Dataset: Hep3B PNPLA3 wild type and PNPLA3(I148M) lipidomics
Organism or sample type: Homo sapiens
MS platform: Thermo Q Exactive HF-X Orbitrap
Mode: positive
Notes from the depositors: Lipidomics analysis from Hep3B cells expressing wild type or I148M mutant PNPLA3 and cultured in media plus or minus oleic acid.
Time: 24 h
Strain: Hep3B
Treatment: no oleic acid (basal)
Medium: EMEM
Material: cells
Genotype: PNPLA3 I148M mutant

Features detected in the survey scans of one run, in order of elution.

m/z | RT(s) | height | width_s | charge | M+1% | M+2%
1397.948 | 1098 | 2.1e6 | 8 | 1 | 79 | 38
938.781 | 1098 | 1.3e6 | 6 | 1 | 78 | -
914.782 | 1098 | 1.2e6 | 10 | - | - | -
940.794 | 1098 | 1.0e6 | 9 | - | - | -
573.487 | 1098 | 9.3e5 | 15 | 1 | 47 | -
943.736 | 1098 | 6.7e5 | 6 | - | - | -
1419.927 | 1099 | 1.1e6 | 9 | 1 | 102 | 59
912.765 | 1099 | 9.3e5 | 6 | 1 | 47 | -
646.650 | 1100 | 4.3e6 | 6 | 1 | 52 | 19
1464.990 | 1100 | 2.1e6 | 11 | 1 | 91 | -
708.697 | 1100 | 7.0e5 | 6 | 1 | 50 | -
664.661 | 1101 | 5.4e6 | 7 | - | - | -
743.616 | 1101 | 3.3e6 | 10 | 1 | 45 | -
423.383 | 1101 | 1.5e6 | 5 | 1 | 27 | -
661.612 | 1101 | 1.1e6 | 5 | 1 | 39 | -
493.425 | 1101 | 1.1e6 | 7 | 1 | 44 | -
313.274 | 1101 | 1.0e6 | 7 | - | - | -
467.410 | 1101 | 7.7e5 | 6 | - | - | -
712.645 | 1102 | 5.0e6 | 6 | 1 | 60 | 17
696.650 | 1102 | 4.6e6 | 5 | 1 | 53 | 15
722.666 | 1102 | 3.3e6 | 6 | 1 | 54 | 14
727.620 | 1102 | 1.3e6 | 6 | 1 | 48 | -
897.753 | 1103 | 7.2e5 | 12 | - | - | -
495.441 | 1103 | 6.4e5 | 7 | - | - | -
794.685 | 1103 | 6.2e5 | 9 | 1 | 59 | -
850.749 | 1103 | 6.0e5 | 6 | 1 | 66 | -
740.667 | 1103 | 1.9e6 | 10 | - | - | -
652.660 | 1103 | 1.9e6 | 5 | 1 | 42 | -
759.591 | 1103 | 1.1e6 | 10 | - | - | -
890.723 | 1103 | 1.0e6 | 9 | 1 | 57 | -
866.780 | 1104 | 4.4e6 | 6 | 1 | 69 | 25
871.736 | 1104 | 2.5e6 | 6 | - | - | -
940.739 | 1104 | 2.1e6 | 5 | 1 | 77 | -
893.794 | 1104 | 2.1e6 | 13 | 1 | 56 | -
577.519 | 1104 | 1.5e6 | 7 | 1 | 50 | -
891.781 | 1104 | 1.2e6 | 24 | - | - | -
916.739 | 1104 | 9.9e5 | 8 | 1 | 71 | 26
1376.959 | 1104 | 8.2e5 | 9 | 1 | 70 | 35
1425.969 | 1104 | 6.8e5 | 9 | 1 | 40 | -
919.809 | 1104 | 6.2e5 | 15 | 1 | 46 | -
549.488 | 1105 | 1.7e6 | 11 | 1 | 44 | -
966.755 | 1105 | 1.4e6 | 8 | 1 | 94 | 43
1445.941 | 1105 | 8.9e5 | 11 | 1 | 83 | 63
551.503 | 1105 | 8.5e5 | 16 | 1 | 46 | -
846.725 | 1105 | 7.0e5 | 6 | - | - | -
840.763 | 1106 | 1.8e6 | 6 | 1 | 74 | 19
662.681 | 1106 | 1.2e6 | 5 | 1 | 51 | -
687.571 | 1106 | 1.1e6 | 7 | 1 | 47 | -
369.351 | 1107 | 3.2e6 | 10 | 1 | 27 | -
1423.964 | 1107 | 1.5e6 | 10 | 1 | 87 | -
1444.000 | 1108 | 1.4e6 | 10 | 1 | 32 | -
384.325 | 1108 | 7.6e5 | 156 | - | - | -
605.550 | 1108 | 7.1e5 | 6 | 1 | 52 | -
1032.820 | 1108 | 7.0e5 | 9 | 1 | 71 | -
898.725 | 1109 | 4.1e6 | 24 | 1 | 55 | 20
1402.976 | 1109 | 2.0e6 | 9 | 1 | 89 | 35
1058.836 | 1109 | 1.8e6 | 6 | 1 | 67 | 20
902.817 | 1109 | 1.4e6 | 4 | 1 | 73 | -
876.802 | 1109 | 1.2e6 | 4 | 1 | 55 | -
840.708 | 1110 | 6.1e6 | 7 | 1 | 68 | -
887.689 | 1110 | 2.0e6 | 4 | 1 | 56 | 17
830.698 | 1110 | 1.8e6 | 26 | - | - | -
1492.010 | 1110 | 1.2e6 | 17 | - | - | -
819.646 | 1110 | 1.0e6 | 5 | 1 | 49 | -
845.662 | 1110 | 9.4e5 | 8 | - | - | -
909.744 | 1110 | 9.4e5 | 5 | 1 | 63 | 28
704.690 | 1110 | 8.6e5 | 4 | - | - | -
814.692 | 1111 | 5.5e6 | 6 | - | - | -
903.662 | 1111 | 1.8e6 | 4 | 1 | 51 | 34
865.709 | 1111 | 1.5e6 | 7 | - | - | -
869.720 | 1111 | 9.8e5 | 13 | - | - | -
776.749 | 1111 | 9.5e5 | 5 | 1 | 52 | -
670.634 | 1111 | 8.2e5 | 8 | 1 | 37 | -
864.765 | 1112 | 2.3e6 | 12 | - | - | -
914.781 | 1112 | 1.5e6 | 6 | 1 | 64 | -
1491.006 | 1113 | 1.3e6 | 16 | - | - | -
804.683 | 1113 | 2.3e6 | 22 | - | - | -
383.331 | 1113 | 1.8e6 | 5 | - | - | -
811.622 | 1113 | 1.0e6 | 23 | 1 | 63 | -
1351.372 | 1113 | 7.9e5 | 4 | 1 | 99 | 83
795.647 | 1114 | 3.5e6 | 21 | 1 | 55 | 17
1364.959 | 1114 | 2.0e6 | 13 | - | - | -
1428.991 | 1114 | 1.8e6 | 10 | 1 | 84 | 41
888.764 | 1114 | 1.3e6 | 5 | 1 | 59 | -
367.336 | 1114 | 8.8e5 | 12 | - | - | -
1366.966 | 1114 | 7.7e5 | 13 | - | - | -
769.631 | 1115 | 5.6e6 | 7 | 1 | 50 | 13
743.615 | 1115 | 2.4e6 | 5 | 1 | 48 | 13
785.606 | 1115 | 1.5e6 | 11 | - | - | -
871.735 | 1115 | 1.1e6 | 5 | - | - | -
523.472 | 1115 | 8.2e5 | 6 | - | - | -
636.665 | 1116 | 7.3e6 | 5 | 1 | 48 | 11
820.702 | 1116 | 9.5e5 | 12 | - | - | -
658.647 | 1116 | 8.3e5 | 5 | 1 | 50 | -
680.704 | 1116 | 6.5e5 | 4 | - | - | -
1365.963 | 1117 | 1.9e6 | 10 | - | - | -
840.764 | 1117 | 9.2e5 | 5 | 1 | 52 | -
916.739 | 1118 | 2.5e6 | 5 | 1 | 62 | -
805.686 | 1118 | 1.3e6 | 21 | - | - | -
1395.928 | 1118 | 1.1e6 | 10 | 1 | 101 | -
